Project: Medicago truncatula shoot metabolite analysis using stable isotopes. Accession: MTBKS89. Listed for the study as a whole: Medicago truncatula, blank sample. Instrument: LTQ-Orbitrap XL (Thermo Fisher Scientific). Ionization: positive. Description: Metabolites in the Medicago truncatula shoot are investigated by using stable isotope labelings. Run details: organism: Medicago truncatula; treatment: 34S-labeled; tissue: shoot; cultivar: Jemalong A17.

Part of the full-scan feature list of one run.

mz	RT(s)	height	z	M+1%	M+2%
325.059	1582	1.0e5	-	-	-
1009.462	1584	6.0e5	1	50	15
109.720	1584	2.3e5	-	-	-
522.291	1584	2.2e5	1	27	-
527.247	1584	2.1e5	1	23	-
711.280	1587	5.1e5	2	64	-
1251.565	1587	2.8e5	1	65	25
1383.608	1587	2.1e5	1	79	-
975.517	1587	1.7e5	-	-	-
1400.634	1587	1.7e5	1	83	-
565.228	1587	1.3e5	-	-	-
1119.523	1587	1.3e5	1	68	-
302.160	1587	1.2e5	-	-	-
582.255	1587	9.7e4	-	-	-
663.266	1589	6.3e5	1	35	-
339.108	1589	1.7e5	-	-	-
197.117	1589	1.5e5	-	-	-
829.459	1589	1.4e5	-	-	-
767.385	1589	1.1e5	-	-	-
461.166	1591	6.7e5	1	20	-
483.148	1591	3.4e5	1	22	-
704.291	1591	3.3e5	2	64	-
250.060	1591	1.8e5	-	-	-
1369.628	1591	1.4e5	1	64	-
443.155	1591	1.2e5	-	-	-
1337.638	1591	1.1e5	1	57	22
929.438	1591	1.0e5	-	-	-
735.256	1591	1.0e5	-	-	-
1237.585	1594	4.2e5	1	63	26
638.270	1594	1.9e5	2	61	-
707.182	1594	1.4e5	1	37	-
1119.559	1596	1.4e5	1	48	-
524.203	1598	5.6e5	1	28	-
465.233	1598	2.4e5	1	28	-
664.298	1598	1.5e5	1	39	-
669.254	1598	1.4e5	1	39	-
383.149	1598	1.1e5	-	-	-
323.128	1598	1.0e5	-	-	-
352.118	1598	1.0e5	-	-	-
261.099	1602	6.3e5	2	26	-
